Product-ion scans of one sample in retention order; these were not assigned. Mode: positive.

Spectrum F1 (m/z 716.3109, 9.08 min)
m/z | I(rel)
89.0592 | 2
119.0518 | 2
133.0855 | 3
145.0679 | 1
147.0472 | 3
149.0442 | 1
163.0785 | 1
167.0555 | 2
177.1123 | 1
189.0943 | 1
207.1042 | 2
221.0838 | 1
239.0948 | 1
251.1315 | 1
716.3112 | 100

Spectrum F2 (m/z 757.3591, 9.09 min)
m/z | I(rel)
89.0586 | 49
115.0760 | 20
119.0518 | 94
120.0523 | 16
133.0852 | 100
145.0684 | 26
147.0473 | 80
149.0452 | 25
159.1012 | 16
163.0783 | 67
167.0558 | 51
177.1120 | 71
189.0936 | 18
202.1077 | 15
207.1049 | 96
221.0843 | 20
221.1373 | 16
225.0447 | 25
233.1193 | 16
239.0955 | 52
251.1309 | 32
281.0525 | 17
281.2478 | 22
283.1773 | 17
299.0628 | 27
355.0712 | 24

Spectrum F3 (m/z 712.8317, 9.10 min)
m/z | I(rel)
89.0594 | 49
119.0517 | 98
133.0855 | 100
145.0665 | 19
147.0470 | 71
149.0454 | 28
163.0784 | 66
167.0544 | 51
177.1127 | 36
189.0949 | 17
207.1044 | 72
221.0827 | 16
225.0418 | 23
233.1187 | 13
239.0952 | 33
251.1321 | 34
281.0500 | 11
281.2465 | 16
299.0630 | 26
355.0716 | 15

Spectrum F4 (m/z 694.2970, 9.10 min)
m/z | I(rel)
89.0590 | 2
119.0512 | 3
133.0858 | 2
147.0466 | 3
149.0433 | 1
163.0775 | 2
167.0555 | 3
207.1035 | 1
225.0431 | 1
227.2002 | 2
239.0952 | 2
255.2302 | 1
299.0620 | 1
692.3964 | 1
694.2966 | 100

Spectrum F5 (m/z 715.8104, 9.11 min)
m/z | I(rel)
89.0577 | 3
119.0517 | 6
133.0861 | 6
145.0681 | 2
147.0469 | 5
149.0452 | 2
163.0781 | 3
167.0554 | 6
177.1123 | 2
207.1059 | 3
221.0822 | 2
221.1406 | 2
225.0430 | 2
227.2001 | 2
239.0950 | 8
251.1304 | 2
283.2616 | 2
299.0633 | 2
355.0675 | 1
715.8095 | 100

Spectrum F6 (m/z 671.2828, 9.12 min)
m/z | I(rel)
89.0593 | 4
119.0524 | 5
133.0856 | 3
147.0467 | 6
149.0442 | 2
163.0760 | 2
167.0555 | 4
177.1103 | 2
207.1042 | 4
225.0446 | 2
227.1995 | 1
239.0934 | 3
240.0970 | 1
255.2310 | 2
283.2605 | 1
299.0606 | 1
300.0621 | 1
669.4849 | 1
671.2822 | 100

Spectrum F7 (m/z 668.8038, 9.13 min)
m/z | I(rel)
77.0049 | 15
89.0587 | 47
90.0614 | 15
119.0512 | 88
133.0847 | 100
145.0676 | 23
147.0464 | 55
149.0429 | 35
163.0775 | 52
167.0552 | 67
168.0551 | 17
177.1109 | 36
189.0939 | 17
207.1045 | 72
225.0437 | 14
227.1312 | 16
227.2007 | 15
239.0942 | 42
251.1292 | 28
252.1344 | 20
281.0494 | 15
281.2434 | 19
283.2598 | 30
299.0632 | 31
666.4631 | 17

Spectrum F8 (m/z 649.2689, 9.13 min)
m/z | I(rel)
89.0583 | 2
119.0515 | 5
133.0875 | 5
145.0690 | 2
147.0460 | 4
163.0769 | 4
167.0549 | 6
207.1051 | 3
221.0849 | 2
225.0419 | 1
227.1987 | 2
239.0952 | 4
251.1288 | 1
255.2309 | 2
283.2616 | 1
299.0609 | 2
646.4684 | 3
647.3793 | 2
647.4421 | 2
647.4883 | 2
649.2680 | 100

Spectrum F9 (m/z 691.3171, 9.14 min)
m/z | I(rel)
89.0579 | 57
119.0514 | 100
133.0845 | 53
147.0464 | 70
149.0454 | 35
163.0780 | 81
167.0557 | 51
177.1120 | 33
189.0933 | 22
207.1047 | 35
225.0431 | 29
227.2011 | 27
239.0938 | 44
251.1292 | 43
281.2469 | 65
299.0595 | 50
355.0666 | 38
357.0682 | 26
405.2300 | 22
688.4769 | 26
689.4981 | 47

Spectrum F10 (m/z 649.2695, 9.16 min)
m/z | I(rel)
109.1015 | 12
133.0863 | 13
145.0658 | 6
147.0455 | 7
177.1105 | 7
207.1077 | 13
211.0930 | 22
225.0401 | 8
227.2002 | 11
228.2036 | 6
233.0746 | 17
255.2317 | 15
333.1662 | 6
363.2130 | 6
646.4705 | 11
647.3907 | 13
647.4442 | 17
647.4819 | 19
647.6819 | 7
649.2707 | 100

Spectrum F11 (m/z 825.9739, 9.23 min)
m/z | I(rel)
119.0517 | 6
133.0859 | 14
147.0467 | 9
167.0572 | 5
171.1374 | 63
172.1392 | 6
177.1096 | 13
199.1697 | 8
200.1707 | 5
207.1037 | 6
227.1993 | 24
228.2047 | 6
251.1335 | 6
255.2315 | 31
283.2621 | 71
284.2659 | 16
293.1747 | 5
295.2634 | 7
309.2802 | 9
311.2937 | 100
312.2979 | 27
773.6992 | 5
774.3596 | 6
774.6879 | 5
822.5636 | 7
822.9021 | 5
823.0478 | 6
825.9823 | 17

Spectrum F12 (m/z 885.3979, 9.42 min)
m/z | I(rel)
89.0588 | 4
115.0741 | 1
119.0518 | 5
133.0853 | 7
144.0769 | 1
145.0678 | 2
147.0471 | 4
149.0449 | 1
159.1008 | 2
163.0777 | 3
167.0552 | 1
177.1118 | 3
189.0936 | 2
207.1043 | 6
221.1383 | 1
225.0443 | 1
239.0951 | 2
251.1301 | 2
299.0603 | 1
309.2775 | 1
881.9157 | 1
882.9161 | 1
883.4167 | 1
885.3976 | 100

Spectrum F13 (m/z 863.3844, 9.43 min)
m/z | I(rel)
89.0593 | 2
119.0522 | 3
133.0857 | 5
144.0767 | 1
145.0678 | 1
147.0466 | 4
159.1009 | 1
163.0777 | 2
166.0889 | 1
167.0555 | 1
177.1119 | 2
189.0937 | 1
207.1048 | 4
208.1065 | 1
225.0426 | 1
233.1199 | 1
239.0946 | 2
251.1300 | 2
299.0616 | 1
860.9045 | 1
863.3852 | 100

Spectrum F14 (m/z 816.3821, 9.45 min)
m/z | I(rel)
89.0594 | 48
115.0746 | 12
119.0521 | 69
133.0860 | 100
145.0677 | 22
147.0470 | 61
149.0446 | 18
159.1008 | 15
163.0785 | 50
167.0553 | 22
177.1115 | 30
189.0943 | 25
207.1049 | 70
208.1068 | 11
221.0844 | 11
221.1389 | 11
225.0427 | 14
233.1209 | 13
239.0954 | 25
251.1309 | 41
283.2628 | 52
284.2663 | 11
295.1575 | 11
299.0629 | 12
355.0703 | 18

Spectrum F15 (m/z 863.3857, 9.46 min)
m/z | I(rel)
89.0581 | 4
119.0526 | 6
133.0855 | 7
147.0465 | 6
149.0461 | 2
159.1025 | 2
163.0790 | 3
167.0550 | 2
177.1133 | 3
189.0936 | 3
207.1045 | 6
221.1380 | 2
225.0438 | 2
233.1199 | 2
239.0956 | 3
251.1311 | 3
299.0616 | 2
355.0722 | 2
863.3845 | 100

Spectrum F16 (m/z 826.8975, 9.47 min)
m/z | I(rel)
89.0584 | 39
119.0529 | 87
133.0849 | 67
147.0466 | 61
163.0791 | 62
165.0568 | 18
167.0562 | 21
177.1113 | 37
199.1679 | 43
200.1718 | 26
207.1027 | 58
221.1341 | 22
225.0426 | 32
227.2005 | 100
228.2028 | 19
233.1165 | 25
251.1277 | 34
255.2305 | 55
269.2455 | 34
283.2654 | 38
299.0629 | 23
307.2642 | 38
359.0303 | 21
796.3467 | 72
796.8455 | 71
797.3415 | 46
797.8478 | 23
798.3469 | 26

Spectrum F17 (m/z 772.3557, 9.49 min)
m/z | I(rel)
89.0591 | 58
115.0749 | 12
119.0519 | 88
133.0857 | 88
145.0679 | 16
147.0469 | 71
149.0449 | 19
159.1007 | 13
163.0782 | 55
167.0548 | 27
177.1122 | 30
189.0935 | 19
207.1048 | 70
208.1061 | 12
221.0846 | 13
225.0424 | 18
239.0943 | 39
251.1309 | 34
283.2632 | 100
284.2661 | 18
299.0606 | 18
355.0692 | 11

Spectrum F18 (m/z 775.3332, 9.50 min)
m/z | I(rel)
89.0586 | 2
119.0518 | 3
133.0860 | 3
145.0672 | 1
147.0471 | 2
149.0444 | 1
163.0781 | 2
167.0545 | 1
177.1119 | 1
207.1047 | 2
221.0844 | 1
225.0428 | 1
239.0948 | 2
251.1310 | 1
283.2635 | 1
284.2665 | 1
299.0621 | 1
773.4324 | 1
775.3335 | 100

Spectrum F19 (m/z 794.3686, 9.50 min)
m/z | I(rel)
89.0592 | 60
115.0755 | 21
119.0521 | 94
120.0529 | 14
133.0851 | 100
145.0682 | 22
147.0470 | 68
148.0488 | 13
149.0441 | 15
159.1005 | 17
163.0782 | 69
167.0557 | 38
177.1122 | 38
189.0938 | 34
207.1052 | 93
221.0845 | 14
225.0428 | 19
233.1200 | 15
239.0948 | 45
240.0959 | 18
251.1301 | 53
281.2474 | 25
299.0611 | 22
309.2774 | 19
355.0706 | 17
359.0280 | 13

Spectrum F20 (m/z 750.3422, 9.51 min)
m/z | I(rel)
89.0591 | 58
103.0206 | 12
115.0749 | 13
119.0518 | 100
120.0537 | 13
133.0855 | 99
145.0675 | 29
147.0472 | 99
149.0440 | 23
159.1007 | 18
163.0784 | 86
167.0550 | 48
177.1111 | 29
189.0932 | 26
191.0736 | 13
207.1050 | 92
208.1065 | 15
221.0829 | 20
225.0432 | 24
239.0944 | 43
251.1306 | 41
281.2480 | 14
299.0620 | 21
355.0701 | 20

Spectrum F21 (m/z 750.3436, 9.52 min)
m/z | I(rel)
77.0045 | 13
89.0594 | 56
115.0749 | 15
119.0521 | 100
133.0860 | 84
145.0671 | 23
147.0473 | 82
149.0448 | 22
163.0792 | 57
167.0553 | 46
177.1120 | 31
189.0944 | 21
191.0749 | 13
207.1043 | 83
221.0841 | 18
225.0430 | 19
239.0946 | 45
251.1302 | 36
281.2474 | 18
299.0624 | 18
355.0707 | 15

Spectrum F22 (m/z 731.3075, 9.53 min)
m/z | I(rel)
89.0595 | 3
119.0519 | 3
133.0859 | 4
147.0475 | 3
149.0455 | 1
163.0783 | 3
167.0564 | 3
177.1124 | 1
189.0932 | 1
207.1052 | 3
225.0438 | 1
227.1995 | 1
239.0948 | 2
251.1312 | 1
283.2636 | 3
284.2680 | 2
729.4065 | 4
731.3064 | 100

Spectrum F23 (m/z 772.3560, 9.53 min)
m/z | I(rel)
89.0591 | 37
119.0518 | 85
121.0288 | 16
133.0848 | 76
145.0675 | 32
147.0475 | 62
159.1013 | 15
163.0789 | 70
167.0562 | 52
177.1121 | 32
189.0960 | 16
207.1051 | 69
225.0442 | 21
239.0944 | 30
251.1297 | 29
253.2171 | 27
269.2486 | 17
281.2469 | 62
282.2523 | 15
283.2634 | 100
284.2674 | 28
295.1572 | 15
299.0609 | 28
309.2766 | 16
429.0924 | 15

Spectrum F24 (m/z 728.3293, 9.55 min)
m/z | I(rel)
89.0595 | 15
119.0516 | 22
133.0859 | 12
147.0473 | 11
149.0449 | 4
163.0789 | 13
167.0554 | 12
177.1112 | 5
189.0949 | 4
207.1041 | 13
225.0449 | 4
239.0945 | 6
251.1304 | 6
277.2165 | 4
281.2471 | 12
282.2508 | 5
283.2635 | 100
284.2663 | 18
285.2663 | 4
726.5869 | 5

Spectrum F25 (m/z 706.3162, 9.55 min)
m/z | I(rel)
89.0589 | 59
103.0217 | 17
119.0518 | 100
133.0854 | 65
145.0679 | 17
147.0474 | 66
149.0448 | 31
163.0783 | 74
167.0555 | 53
177.1115 | 16
189.0932 | 21
207.1048 | 72
221.0831 | 17
225.0423 | 24
239.0948 | 33
251.1294 | 29
281.2473 | 39
283.2632 | 19
299.0609 | 30
309.2776 | 17
703.5090 | 17

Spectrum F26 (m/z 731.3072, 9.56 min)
m/z | I(rel)
89.0595 | 3
119.0516 | 6
133.0856 | 4
147.0491 | 4
163.0766 | 2
167.0553 | 4
177.1115 | 2
207.1046 | 4
227.2005 | 7
239.0959 | 2
251.1320 | 3
255.2305 | 2
283.2629 | 11
284.2682 | 5
728.4257 | 7
728.9309 | 3
729.4078 | 17
729.5281 | 3
729.5709 | 3
731.3065 | 100

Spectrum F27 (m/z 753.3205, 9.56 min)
m/z | I(rel)
89.0594 | 5
119.0527 | 7
133.0846 | 6
147.0486 | 4
163.0788 | 5
167.0553 | 5
177.1137 | 3
207.1023 | 4
221.1491 | 3
227.2022 | 4
239.0939 | 6
253.2166 | 3
255.2304 | 4
269.2498 | 3
283.2648 | 5
300.0602 | 3
309.2797 | 18
310.2830 | 7
751.4166 | 23
753.3179 | 100

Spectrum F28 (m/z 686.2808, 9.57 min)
m/z | I(rel)
89.0593 | 4
119.0519 | 7
133.0871 | 4
145.0682 | 2
147.0479 | 5
149.0447 | 2
163.0784 | 3
167.0557 | 4
189.0950 | 2
207.1043 | 3
225.0442 | 2
227.1989 | 3
239.0973 | 2
240.0946 | 3
255.2308 | 5
281.2468 | 3
283.2632 | 6
284.2665 | 4
299.0620 | 2
684.3940 | 5
686.2792 | 100

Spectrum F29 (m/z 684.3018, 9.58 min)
m/z | I(rel)
89.0593 | 12
119.0513 | 33
133.0856 | 30
147.0471 | 51
163.0784 | 35
167.0560 | 25
177.1139 | 18
207.1041 | 26
225.0449 | 17
227.2010 | 22
239.0951 | 17
251.1297 | 15
255.2313 | 16
281.2466 | 25
283.2627 | 100
284.2645 | 21
299.0608 | 18
309.2793 | 24
681.5627 | 15

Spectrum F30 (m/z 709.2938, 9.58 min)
m/z | I(rel)
89.0577 | 7
119.0528 | 11
133.0865 | 11
147.0446 | 6
167.0557 | 5
177.1147 | 6
207.1054 | 5
225.0398 | 3
227.1996 | 14
239.0936 | 5
255.2316 | 9
281.2476 | 5
282.2524 | 5
283.2628 | 22
299.0619 | 3
309.2771 | 4
706.4071 | 8
706.9073 | 10
707.3916 | 25
707.5553 | 4
709.2922 | 100

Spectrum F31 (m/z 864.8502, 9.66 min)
m/z | I(rel)
89.0591 | 6
119.0517 | 11
133.0855 | 12
147.0468 | 7
163.0788 | 7
189.0953 | 7
207.1055 | 9
251.1335 | 4
255.2327 | 6
267.2315 | 5
269.2465 | 4
283.2639 | 19
284.2679 | 6
862.4929 | 39
862.8900 | 4
862.9947 | 35
863.3489 | 100
864.8492 | 86

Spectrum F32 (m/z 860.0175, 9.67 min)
m/z | I(rel)
89.0595 | 9
119.0521 | 18
133.0862 | 18
147.0476 | 21
149.0444 | 4
159.1012 | 5
163.0795 | 13
167.0560 | 5
177.1124 | 11
189.0938 | 6
207.1053 | 20
239.0947 | 8
251.1322 | 13
255.2317 | 14
283.2637 | 100
284.2661 | 18
299.0610 | 6
311.2938 | 7
355.0722 | 5
857.6285 | 9

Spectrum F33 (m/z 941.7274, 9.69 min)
m/z | I(rel)
89.0583 | 2
119.0528 | 2
133.0860 | 4
147.0479 | 4
177.1115 | 3
227.2001 | 2
251.1307 | 3
255.2308 | 2
269.2468 | 5
281.2473 | 10
282.2491 | 3
283.2641 | 22
284.2662 | 12
285.2717 | 2
299.0609 | 2
309.2800 | 12
310.2811 | 5
311.2946 | 17
312.2984 | 13
313.3029 | 2
907.5043 | 2
908.0128 | 3
937.7869 | 2
938.4882 | 2
938.7708 | 3
939.7075 | 3
940.0453 | 3
941.7269 | 100

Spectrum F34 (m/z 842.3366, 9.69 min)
m/z | I(rel)
89.0592 | 5
119.0519 | 7
133.0853 | 13
144.0794 | 4
147.0468 | 8
163.0788 | 8
167.0553 | 7
177.1122 | 6
189.0929 | 4
207.1061 | 11
233.1232 | 3
239.0978 | 3
240.0993 | 3
251.1292 | 5
255.2308 | 10
267.2315 | 4
281.2493 | 4
283.2634 | 27
284.2654 | 11
285.2706 | 3
839.4973 | 5
839.6230 | 19
840.0023 | 8
840.3726 | 5
840.4820 | 45
840.6268 | 13
842.3348 | 100

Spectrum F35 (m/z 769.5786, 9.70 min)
m/z | I(rel)
89.0597 | 1
119.0522 | 1
133.0841 | 2
144.0770 | 1
166.0894 | 1
177.1111 | 2
207.1029 | 1
221.1409 | 1
227.2000 | 4
228.2047 | 2
229.2036 | 1
255.2321 | 2
256.2345 | 1
257.2398 | 1
269.2448 | 1
281.2519 | 1
283.1782 | 1
283.2621 | 4
284.2667 | 2
285.2674 | 1
309.2766 | 1
311.2928 | 1
485.2854 | 1
767.4273 | 3
767.5424 | 1
767.5996 | 2
767.9340 | 3
769.5782 | 100

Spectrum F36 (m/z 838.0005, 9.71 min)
m/z | I(rel)
89.0594 | 8
119.0521 | 13
133.0857 | 16
145.0662 | 4
147.0467 | 11
163.0789 | 13
167.0540 | 6
177.1121 | 8
189.0937 | 8
207.1042 | 16
251.1326 | 8
255.2315 | 21
256.2372 | 5
281.2468 | 8
283.2628 | 100
284.2664 | 23
309.2806 | 5
311.2940 | 11

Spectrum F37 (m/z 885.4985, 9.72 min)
m/z | I(rel)
89.0581 | 8
119.0516 | 9
133.0853 | 19
147.0469 | 10
163.0795 | 7
166.0903 | 6
177.1128 | 15
189.0957 | 6
207.1036 | 14
227.2003 | 58
228.2026 | 9
233.1215 | 5
251.1298 | 7
255.2318 | 82
256.2339 | 22
257.2402 | 5
269.2484 | 6
283.2628 | 100
284.2661 | 38
311.2947 | 8
333.1851 | 5
377.2116 | 8
879.3770 | 6
882.5277 | 6
883.0157 | 10
883.5193 | 12
883.6422 | 10
885.4970 | 83

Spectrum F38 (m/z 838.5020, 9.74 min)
m/z | I(rel)
89.0586 | 6
119.0521 | 10
133.0851 | 13
145.0682 | 4
147.0475 | 9
163.0787 | 9
177.1107 | 7
189.0937 | 5
207.1040 | 11
227.2015 | 4
251.1304 | 7
255.2313 | 32
256.2335 | 7
283.2630 | 100
284.2664 | 17
311.2926 | 7
819.3853 | 5

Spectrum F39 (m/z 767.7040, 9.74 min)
m/z | I(rel)
89.0585 | 36
119.0520 | 20
133.0852 | 100
144.0774 | 37
145.0669 | 14
163.0758 | 15
166.0895 | 26
177.1121 | 89
188.1023 | 38
210.1165 | 15
221.1380 | 37
225.0433 | 15
227.2024 | 26
232.1291 | 13
239.0950 | 18
255.2319 | 15
265.1671 | 18
269.2431 | 15
283.1750 | 45
283.2616 | 42
287.1509 | 16
299.0608 | 17
311.2938 | 18
437.2321 | 12
479.2503 | 17
481.2624 | 15
525.2933 | 14

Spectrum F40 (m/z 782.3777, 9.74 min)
m/z | I(rel)
89.0592 | 29
133.0852 | 79
144.0770 | 28
159.1031 | 12
166.0889 | 29
177.1116 | 100
178.1148 | 12
188.1016 | 40
189.0926 | 13
207.1021 | 11
210.1149 | 20
221.1372 | 33
239.0950 | 24
239.1477 | 13
255.2300 | 25
267.2313 | 12
269.2457 | 17
283.1757 | 53
283.2624 | 52
284.1789 | 11
284.2642 | 11
287.1448 | 12
299.0629 | 19
327.2043 | 17
347.1639 | 11
657.3658 | 13
779.6080 | 13
780.6330 | 10

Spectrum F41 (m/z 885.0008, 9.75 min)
m/z | I(rel)
119.0517 | 9
133.0859 | 17
145.0688 | 5
147.0468 | 12
159.1008 | 12
163.0777 | 11
177.1108 | 13
207.1025 | 11
227.2003 | 97
228.2027 | 16
233.1176 | 5
251.1303 | 6
255.2312 | 77
256.2343 | 28
269.2484 | 8
283.2628 | 100
284.2649 | 26
299.0641 | 7
309.2765 | 5
311.2959 | 6
333.1871 | 6
356.0688 | 5
882.5284 | 4
883.0190 | 6
885.0049 | 59

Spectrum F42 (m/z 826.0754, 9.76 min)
m/z | I(rel)
119.0536 | 11
133.0860 | 30
134.0887 | 13
144.0723 | 10
147.0477 | 11
163.0807 | 17
167.0553 | 11
177.1138 | 26
207.1077 | 18
221.1356 | 14
225.0424 | 12
227.2010 | 27
239.0922 | 11
241.2166 | 10
251.1311 | 12
255.2320 | 59
269.2489 | 30
283.2625 | 100
284.2658 | 17
299.0611 | 16
309.2783 | 88
310.2791 | 25
393.2084 | 11
481.2628 | 10
822.3151 | 11
823.3198 | 13
823.6211 | 23
823.7073 | 13

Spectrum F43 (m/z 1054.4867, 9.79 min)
m/z | I(rel)
89.0593 | 5
115.0750 | 2
119.0519 | 6
133.0854 | 14
144.0768 | 3
145.0676 | 2
147.0474 | 5
159.1017 | 4
163.0773 | 5
166.0894 | 4
175.0949 | 2
177.1121 | 10
188.1034 | 2
189.0940 | 4
207.1041 | 9
221.1389 | 2
232.1291 | 1
233.1219 | 2
239.0948 | 3
251.1302 | 6
252.1312 | 2
295.1558 | 3
299.0633 | 2
1051.0046 | 4
1051.5083 | 12
1052.0089 | 8
1052.5060 | 8
1054.4851 | 100

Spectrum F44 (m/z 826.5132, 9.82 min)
m/z | I(rel)
89.0576 | 10
119.0495 | 13
121.0997 | 13
133.0863 | 22
147.0474 | 8
177.1108 | 13
207.1037 | 12
213.1805 | 10
227.1999 | 55
228.2014 | 20
239.1441 | 8
241.2158 | 9
255.2313 | 20
256.2376 | 17
269.2462 | 16
281.2471 | 21
283.2624 | 36
284.2687 | 8
297.2791 | 9
299.0681 | 9
309.2452 | 13
309.2798 | 100
310.2811 | 24
311.2908 | 10
797.4554 | 11
822.9102 | 12
823.2647 | 9
824.6682 | 10

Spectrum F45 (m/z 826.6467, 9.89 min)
m/z | I(rel)
95.0846 | 13
115.0746 | 16
133.0856 | 42
145.0746 | 11
147.0491 | 13
177.1100 | 23
219.2092 | 12
227.1999 | 22
228.2042 | 11
255.2312 | 18
256.2376 | 11
269.2455 | 21
281.2464 | 51
282.2522 | 27
283.2617 | 27
309.2770 | 70
310.2896 | 20
311.2899 | 12
312.3098 | 12
325.2756 | 19
349.1799 | 13
796.4507 | 14
805.3499 | 11
823.4345 | 22
823.9534 | 11
824.4468 | 32
824.9553 | 16
826.6442 | 100

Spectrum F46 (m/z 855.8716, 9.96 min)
m/z | I(rel)
89.0588 | 1
119.0524 | 2
133.0855 | 2
134.0898 | 1
145.0677 | 1
147.0474 | 2
163.0785 | 1
167.0567 | 1
177.1123 | 1
189.0947 | 1
207.1050 | 2
225.0435 | 1
239.0964 | 2
251.1313 | 1
299.0610 | 1
853.4855 | 1
855.8708 | 100

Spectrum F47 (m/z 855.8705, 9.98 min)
m/z | I(rel)
89.0594 | 7
103.0213 | 3
115.0735 | 4
119.0520 | 11
133.0862 | 10
147.0476 | 8
159.1019 | 4
163.0784 | 7
167.0543 | 4
169.0478 | 3
177.1128 | 6
189.0952 | 4
207.1063 | 13
225.0458 | 4
233.1235 | 3
239.0962 | 7
240.0947 | 3
241.0960 | 2
251.1306 | 8
252.1323 | 3
299.0629 | 4
355.0734 | 2
855.8686 | 100

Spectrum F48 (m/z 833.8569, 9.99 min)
m/z | I(rel)
81.0711 | 7
89.0592 | 14
119.0534 | 13
133.0863 | 11
147.0458 | 12
147.0679 | 9
164.0774 | 11
167.0538 | 9
177.1135 | 10
181.0840 | 7
189.0936 | 13
207.1017 | 13
226.9506 | 17
251.1344 | 10
269.2483 | 8
281.2114 | 7
281.2471 | 9
283.2642 | 13
284.2671 | 9
299.0667 | 14
306.9040 | 11
309.2739 | 11
310.2869 | 9
362.9291 | 10
602.8254 | 7
692.4016 | 7
831.9664 | 21
833.8556 | 100

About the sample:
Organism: Homo sapiens
Acquired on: maXis
Run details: material: hand skin swab; treatment: immunosuppressant therapy after organ transplant; clinical group: transplant recipients, chronic illness; time: lab visit; side: Left; method: reverse phase C18, ESI positive, maXis Impact HD; extract: methanol 100%
Data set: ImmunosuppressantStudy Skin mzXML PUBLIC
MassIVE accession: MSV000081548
